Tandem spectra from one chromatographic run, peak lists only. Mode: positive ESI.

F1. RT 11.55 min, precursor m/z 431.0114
strong (>30%): 226.9497
medium (5-30%): 92.9030 131.0829 150.0974 158.9613 165.0881 175.1073 177.0878 184.8791 191.1001 192.1073 203.1411 205.1269 219.1366 227.9536 243.0265 254.7899 259.0866 261.1858 296.3550 311.2941 362.9183 428.2313 428.3110 429.1705 429.3192 429.3705
weak (<5%): 228.9502

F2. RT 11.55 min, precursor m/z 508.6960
strong (>30%): 165.0951 184.1077 226.9462 228.2522 250.2488 256.2564 256.2946 263.2546 267.2053 268.2947 270.3013 274.8022 283.3123 284.2970 329.7615 353.3325 370.8833 371.1785 425.1415 429.3189 438.2215 439.2360 443.3061 463.1192 470.3292 492.5352 506.5246 506.5622

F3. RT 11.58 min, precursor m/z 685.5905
strong (>30%): 683.4313
medium (5-30%): 105.0699 115.1150 135.0059 195.0645 223.1196 226.9506 241.1166 252.8786 289.8009 295.0621 299.1646 328.1884 339.3458 346.1691 354.3327 463.1073 481.2773 519.3597 522.5986 550.8252 587.4156 615.4920 616.4907 621.4674 648.9565 683.2836 683.5046

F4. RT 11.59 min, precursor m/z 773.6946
strong (>30%): 497.3083 498.3104 517.2763 771.4838
medium (5-30%): 127.0379 158.9624 164.9188 203.0496 226.9510 239.2319 243.0803 281.1728 304.1933 313.2717 341.2606 362.2386 362.9225 430.9127 475.3506 495.2280 498.9034 499.3091 499.3649 518.2797 522.5964 566.8796 611.4566 771.6015

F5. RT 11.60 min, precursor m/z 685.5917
strong (>30%): 139.0332 519.3633 621.4684 683.4344
medium (5-30%): 151.1477 207.1356 214.1509 226.9474 243.1725 272.1926 289.2418 295.2360 310.8938 314.1794 326.3371 446.3619 520.3717 571.8710 605.4060 615.3404 616.3923 619.4346 643.4521 644.4667 644.5627 665.9984 682.5754 683.5211

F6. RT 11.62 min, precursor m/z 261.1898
strong (>30%): 98.1247 259.0231 259.0776 259.1184 259.1498 259.1737 259.2822

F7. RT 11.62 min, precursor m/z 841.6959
strong (>30%): 773.5193 774.5244
medium (5-30%): 226.9506 259.0761 416.2849 430.9120 497.3019 517.2732 557.2707 634.8809 702.8662 775.5255 795.5016 796.5015 837.4625 838.5754
weak (<5%): 270.9959 313.2739 494.5567 498.3162 499.3167 566.8784 573.8581 586.4354 774.6326 775.6260 827.7201 839.7668

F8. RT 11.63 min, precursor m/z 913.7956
strong (>30%): 239.2354 297.1030 498.2989 522.5939 657.3441 659.3597 660.3997 774.5245 775.5173 842.7307 909.5394 911.5758
medium (5-30%): 195.0673 203.0237 257.0986 462.8590 500.3089 519.3560 559.2925 591.0999 616.4328 641.2839 686.4407 741.5182 776.5466 804.3618 865.6693 911.1967

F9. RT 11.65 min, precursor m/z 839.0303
strong (>30%): 226.9503 566.8907 773.5175
medium (5-30%): 158.9635 159.1241 173.0732 359.8920 362.9316 362.9868 430.9165 431.9103 441.2952 498.8973 500.3236 573.3973 585.4441 634.8832 649.4453 703.8688 739.5762 770.8582 773.9813 774.5201 776.5302 822.6404 835.5426 836.7471 837.4863

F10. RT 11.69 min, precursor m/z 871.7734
strong (>30%): 226.9495 592.2621 593.2767 594.2833
medium (5-30%): 117.0686 265.9644 294.1407 329.0010 347.2224 362.9259 430.9193 454.8462 455.3056 489.2572 532.2442 533.2543 534.2524 566.8964 584.2633 595.2717 634.8754 645.5524 702.8911 867.5267 867.5937 867.6536 868.5349 869.5337

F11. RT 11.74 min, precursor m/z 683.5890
strong (>30%): 104.0624 130.1572 158.9639 208.9465 218.9150 226.9484 233.1669 257.2256 259.1858 274.0866 301.8269 327.2221 329.2424 333.9375 362.9302 379.2462 430.9034 442.8157 445.2773 495.2681 549.9880 557.3161 595.4122 614.3266 620.9107 644.8146 681.4818 681.5356

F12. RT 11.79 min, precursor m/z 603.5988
strong (>30%): 128.9562 158.9610 164.9182 171.1136 247.2065 249.1879 264.9254 265.9644 291.1910 315.1595 331.8774 404.1169 432.9325 466.2229 469.9213 481.4532 485.2728 521.4813 539.9607 556.4452 559.5593 561.4747 586.5472 600.4703 601.4361
medium (5-30%): 95.0904 298.9355 362.9265

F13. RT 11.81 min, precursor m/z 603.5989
strong (>30%): 116.1393 135.9966 142.9336 158.9570 158.9745 164.0273 164.9215 173.0769 189.0896 226.9469 243.1713 258.9254 284.1760 299.2660 362.9291 401.9325 426.3576 430.9016 469.9097 498.9001 534.2789 535.3005 560.5605 563.0557 585.0061 601.3433 601.4656 601.5493

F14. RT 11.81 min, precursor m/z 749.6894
strong (>30%): 226.9481 495.2870 496.2992 746.8481 747.5619 747.8474
medium (5-30%): 101.0572 137.1361 158.9660 163.0297 163.0679 185.0315 302.1406 312.2589 327.0662 344.2369 362.9265 425.3514 474.9649 478.2755 494.5536 522.5967 537.9097 628.8279 685.4227 746.4205 747.5012 747.6304

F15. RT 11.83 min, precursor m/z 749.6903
strong (>30%): 495.2928
medium (5-30%): 121.1049 191.0656 226.9508 229.0464 243.0790 244.9411 253.1057 260.2537 305.8890 311.2567 474.1515 496.2935 505.2738 562.6043 575.4832 616.4112 631.4777 634.8740 684.5047 709.3850 710.3792 711.3621 746.8552 747.4139 747.5178 747.5735 747.8525

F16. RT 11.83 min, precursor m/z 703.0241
strong (>30%): 226.9499 430.9123 498.8998
medium (5-30%): 137.0433 138.0446 158.9630 161.9319 190.9226 265.9509 326.8765 362.9204 367.2969 379.9014 401.9345 431.9208 449.3514 452.3642 495.2668 499.9120 522.6017 538.5717 543.3575 566.8840 636.4262 637.4385 699.4979 700.4877 701.4012

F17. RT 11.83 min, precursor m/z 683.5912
strong (>30%): 158.9603 171.1142 177.1089 184.8887 226.9481 235.1614 276.2455 297.2736 305.1585 311.3251 320.8528 366.1498 371.1705 387.3185 390.7884 521.3514 549.2694 551.3562 613.3173 618.4162 619.3446 621.4462 652.4015 680.5396 680.9689 681.3065 681.4468 681.5952

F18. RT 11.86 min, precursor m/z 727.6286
strong (>30%): 226.9524 685.4344 687.4429
medium (5-30%): 123.1149 200.9529 249.1482 252.8732 265.9576 282.3250 284.1134 321.8555 354.8904 362.9167 363.9259 368.9505 402.3285 437.1474 463.2220 481.2720 497.3077 522.2838 558.8491 569.3370 661.5016 662.4661 686.4420 724.7394 725.5698

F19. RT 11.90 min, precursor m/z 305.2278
strong (>30%): 160.1132 170.1518 186.0588 187.1544 262.0666 303.1032 303.1784

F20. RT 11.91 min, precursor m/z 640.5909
strong (>30%): 71.0995 193.1889 226.9444 268.9701 283.2576 284.2682 311.9247 326.2728 348.1989 388.2342 447.3525 456.9921 467.2462 479.3727 507.8609 521.5994 547.7853 571.3067 574.4755 576.8712 594.5944 606.9005 637.4521 637.5107 637.9630 638.2144 638.2847 638.5836

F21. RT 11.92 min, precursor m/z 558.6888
strong (>30%): 125.1008 140.1400 226.9457 251.0260 277.1881 352.7964 352.8953 376.9812 382.1026 394.2054 404.9176 423.3264 423.8834 425.9591 432.6553 447.2563 491.0989 493.2622 497.3191 529.3272 556.4220 556.4625 556.5394
medium (5-30%): 296.0285 352.8263 415.3474 490.8652 513.4328

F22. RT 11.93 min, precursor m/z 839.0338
strong (>30%): 158.9626 226.9498 430.9156
medium (5-30%): 90.9716 183.2089 243.1217 294.9385 299.2076 359.2095 362.9199 389.2584 407.8421 432.9120 461.3033 498.9054 499.9008 566.8923 613.4753 634.8755 700.4482 702.8542 703.8671 770.8719 772.4692 805.5312 819.4284 835.6188 835.7269

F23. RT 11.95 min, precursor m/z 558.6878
strong (>30%): 127.1484 129.9869 158.9662 179.0688 226.9481 236.1237 286.9749 289.0857 301.0287 308.3162 330.8390 352.8934 352.9263 353.0517 354.8938 368.7170 372.1603 420.8770 430.9091 493.1179 510.5435 524.8651 525.3713 546.3630 555.3376 555.8672 556.5880 556.8087

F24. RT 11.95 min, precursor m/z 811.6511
strong (>30%): 181.0506 217.1167 219.1093 226.9522 291.1898 327.2328 352.2520 362.9391 430.9157 469.9100 481.3240 482.2194 534.2639 555.2170 557.2361 570.9092 574.4667 579.7445 583.2557 586.4549 609.8771 701.5463 745.5424 780.5568 785.0724 808.6827 809.4496 809.5551

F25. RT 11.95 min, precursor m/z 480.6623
strong (>30%): 127.1551 158.9585 215.0748 228.2610 243.9361 275.1617 277.1757 294.3472 320.8564 331.1648 345.3355 413.2990 441.2938 449.0856 475.4878 478.2884 478.3249 478.4939

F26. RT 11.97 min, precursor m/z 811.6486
strong (>30%): 146.1174 226.9463 265.9582 292.2071 362.9261 430.9096 534.2534 535.2682 555.2161 556.2253 583.2480 808.5302 809.4510 809.5320
medium (5-30%): 277.1858 315.0760 417.2898 453.2833 462.3570 473.3546 535.3393 570.8477 584.2612 585.2650 605.9061 727.5153 749.5364 809.3907

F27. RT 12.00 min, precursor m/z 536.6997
strong (>30%): 142.9362 158.9611 226.9466 237.1151 252.1595 256.2654 265.9605 268.9412 284.2961 286.3005 295.2966 318.7916 320.8701 398.8860 404.9221 405.1985 407.4930 419.2098 439.1957 453.7859 469.8013 483.5435 498.5764 502.5122 532.6249 533.3491 534.4480 534.5540

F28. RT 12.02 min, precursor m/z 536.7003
strong (>30%): 226.9501 240.2546 265.9615 270.3077 274.8218 282.2939 284.2933 318.7852 336.9225 366.3022 417.7614 418.4369 438.4796 453.8014 466.5341 474.2599 533.3403 533.7519 534.5914
medium (5-30%): 105.0717 123.0795 265.2763 296.3240 298.0599 328.3462 365.2480 381.7889 478.5514

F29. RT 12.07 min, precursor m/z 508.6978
strong (>30%): 142.9341 226.9534 256.2466 257.2543 270.2585 270.3157 271.3196 297.2325 307.1468 349.1848 371.1639 375.2071 391.8159 413.2991 427.2676 439.1443 440.3150 441.2986 442.9455 443.1968 443.5027 445.1891 464.3531 469.3494 492.4796 505.3141 505.4931 506.5661

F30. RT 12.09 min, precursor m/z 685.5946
strong (>30%): 683.4382
medium (5-30%): 132.0847 141.1101 207.0347 209.1504 221.0782 226.9503 248.9497 263.1248 286.2736 304.1923 318.1702 322.2476 350.2672 359.0253 362.9260 373.2547 380.2111 389.8638 447.9136 497.2798 527.3474 605.4366 615.4971 616.4869 618.4188 683.6190 685.6038

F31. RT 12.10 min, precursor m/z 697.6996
strong (>30%): 226.9494 422.3286 422.9709 430.9135 498.9038
medium (5-30%): 119.0940 121.0981 146.1205 158.0178 177.1748 207.1035 240.2387 267.1265 269.2059 270.2450 271.2208 352.8044 362.9274 430.9609 530.3953 582.5409 631.4666 641.6035 664.9438 683.4991 694.4434 695.4824 695.5224

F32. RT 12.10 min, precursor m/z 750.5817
strong (>30%): 709.3794 710.3842 711.3796
medium (5-30%): 110.1035 141.0557 142.1640 158.9639 175.1252 189.0790 226.9518 327.1243 388.8468 461.9796 479.8878 494.5640 522.6235 610.9086 613.4739 623.8088 683.4403 709.5109 712.3878 713.3944 716.9460 720.4992 746.5032 746.8285 747.8488

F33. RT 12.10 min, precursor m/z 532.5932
strong (>30%): 158.9606 226.9487 530.3246
medium (5-30%): 166.0652 227.9601 230.9262 257.9597 259.9099 270.3170 284.2947 294.0361 326.8867 329.1682 329.2224 332.8105 362.9296 363.1585 406.1084 430.9026 447.7743 451.7898 470.4918 471.8006 496.8228 529.3020 529.4265 529.8227 530.2335

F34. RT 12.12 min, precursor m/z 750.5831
strong (>30%): 709.3815 710.3841 711.3823
medium (5-30%): 693.3423 712.3872 713.3861 747.8598
weak (<5%): 149.1333 185.1294 226.9547 265.9636 268.9709 331.1537 340.3241 346.0234 362.9275 387.2041 399.0613 401.1830 411.1895 415.2105 467.2130 471.3386 494.5583 579.4279 618.4171 746.8382 748.8534

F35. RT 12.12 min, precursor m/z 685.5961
strong (>30%): 683.4345
medium (5-30%): 134.9962 148.1095 158.9661 197.9729 207.1065 215.0979 222.0974 226.9491 257.1583 265.1270 331.1356 331.2370 391.2131 401.9438 408.0078 435.2846 447.9052 489.4169 519.3807 538.5712 549.1430 598.4017 615.3390 617.5031 619.4332 646.7255 660.6971

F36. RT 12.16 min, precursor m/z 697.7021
strong (>30%): 158.9657 195.1719 226.9530 269.2100 311.2879 362.9268 430.9126 485.3584
medium (5-30%): 95.0867 95.9541 109.0847 121.1024 158.9922 212.0932 212.1367 255.0750 294.9421 440.8778 442.0736 463.3876 606.1121 634.5453 664.4303 665.4047 692.4974 694.4797 695.4359 695.5798

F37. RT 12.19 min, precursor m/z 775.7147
strong (>30%): 226.9476 362.9168 417.0123 497.3066 498.3143 499.3263 519.2901 771.4866 772.4887 773.3624 773.6169
medium (5-30%): 127.0359 257.2473 293.1869 313.2622 319.2145 334.3041 446.0408 450.0425 475.3515 491.7656 549.0911 618.5016 639.4224 644.4321 655.4942 773.4796 773.8360

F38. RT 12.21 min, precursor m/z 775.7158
strong (>30%): 497.3061 498.3134 519.2947
medium (5-30%): 149.1453 151.1484 193.0482 199.0949 205.0951 226.9493 231.1077 239.2327 240.2341 257.2506 303.2005 335.2575 417.0204 441.2919 473.0770 474.0756 475.3281 499.3148 520.2980 522.5850 771.4955 772.4881 773.3568 773.4871 773.5806

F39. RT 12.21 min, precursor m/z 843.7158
strong (>30%): 775.5322 776.5414
medium (5-30%): 158.9648 221.1137 226.9570 260.0864 299.0703 319.1934 323.0411 362.9348 476.2634 498.3157 519.2936 522.6008 537.9152 566.9048 600.4232 740.3394 773.8649 774.5127 775.0999 777.5347 798.5351 819.0025 840.5019 840.7357 841.7476 841.8547

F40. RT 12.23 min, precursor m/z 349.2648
strong (>30%): 349.2672
medium (5-30%): 138.1147 231.0871 235.1805 318.2425 331.3490 347.2109 347.2574 347.3379

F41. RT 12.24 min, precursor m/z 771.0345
strong (>30%): 227.0041 431.0177 497.4285 499.0170
medium (5-30%): 99.1003 127.0663 158.9998 160.0005 161.0243 196.1094 228.0076 239.2983 243.1428 313.3477 363.0133 402.0322 457.4296 497.0478 498.4320 513.4554 519.4112 524.5015 529.2618 549.2527 567.0188 699.7139 703.0223 767.8499

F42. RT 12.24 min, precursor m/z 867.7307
strong (>30%): 533.3817 592.4094 593.4173 594.4206
medium (5-30%): 867.7369
weak (<5%): 227.0031 519.3665 532.3766 534.3813 595.4200

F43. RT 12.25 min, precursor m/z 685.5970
strong (>30%): 683.7587
medium (5-30%): 152.1822 159.0349 205.1806 227.0589 264.2513 341.1866 364.0970 369.4351 373.3234 377.4427 378.4019 409.4601 413.3925 492.8508 501.8130 597.5838 613.7491 617.7629 618.8735 632.4457 648.7178 675.3279 682.7816 683.6688 683.9004 683.9462 683.9850

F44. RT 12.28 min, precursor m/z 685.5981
strong (>30%): 683.7591
medium (5-30%): 683.8453

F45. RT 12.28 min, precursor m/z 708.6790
strong (>30%): 439.4128 495.5020 551.5914 663.7720
medium (5-30%): 383.3209 440.4171 496.5069 497.5078 552.5959 607.6797 608.6855 664.7731 665.7762
weak (<5%): 227.0629 384.3319 441.4164 553.5950 609.6875 639.7264 707.0029

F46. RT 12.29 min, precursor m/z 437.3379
strong (>30%): 149.0921 159.0453 206.1773 216.2583 219.2395 229.2301 302.2707 321.0225 371.3339 387.1062 390.0450 434.4849 435.4031 435.5009

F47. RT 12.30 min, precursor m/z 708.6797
strong (>30%): 495.3827 551.4583 663.6128 664.6147 708.6799
medium (5-30%): 439.3069 496.3856 552.4626 607.5353 608.5388 665.6174
weak (<5%): 363.2614 383.2327 440.3119 497.3870 553.4661 609.5441 666.6196 705.6481

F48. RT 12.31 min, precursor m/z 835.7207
strong (>30%): 173.1187 227.0030 697.7062 698.7019
medium (5-30%): 82.1013 158.9997 172.1587 174.1249 175.1625 177.1821 195.2235 205.1975 269.2708 270.2759 271.0432 273.9760 363.0132 431.0184 485.4720 490.4701 499.0157 507.4298 526.3203 567.0715 581.3805 703.0267 791.6510 833.8776

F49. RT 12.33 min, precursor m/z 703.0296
strong (>30%): 226.9499 430.9109 439.1998 495.2645 551.3237 607.3854 663.4489 699.5391 701.4044
medium (5-30%): 158.9652 246.1619 292.2425 294.9382 330.0988 362.9220 383.1426 420.8923 422.3183 498.8976 500.9185 520.3352 566.8739 576.3629 608.3810 698.9839 699.4756 700.4602 700.5375

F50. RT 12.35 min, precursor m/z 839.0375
strong (>30%): 173.0779 226.9513 837.4772
medium (5-30%): 129.0532 158.9609 159.1249 160.1004 164.1724 172.1198 173.1107 174.0787 177.1206 178.1637 269.2105 362.9352 430.9117 447.1079 498.9065 555.3138 566.8859 581.2378 634.8826 702.8636 703.8846 770.8555 771.5009 835.4552 835.5156

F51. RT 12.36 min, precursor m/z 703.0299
strong (>30%): 226.9512 430.9108 439.2007 495.2631 551.3267 663.4516 699.5440
medium (5-30%): 147.1104 158.9650 159.9670 198.2079 294.9333 324.2251 329.2431 362.9247 367.1579 383.1453 432.9113 498.9002 521.2626 531.4603 566.9010 607.3875 668.9454 685.4427 698.9656 700.5468 701.4043

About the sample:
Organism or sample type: Cyanobacteria
Mass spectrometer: maXis
Preparation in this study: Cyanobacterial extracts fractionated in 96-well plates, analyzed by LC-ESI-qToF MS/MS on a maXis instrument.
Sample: method: LC-ESI-qToF MS/MS, maXis
Study: Cyanobacteria
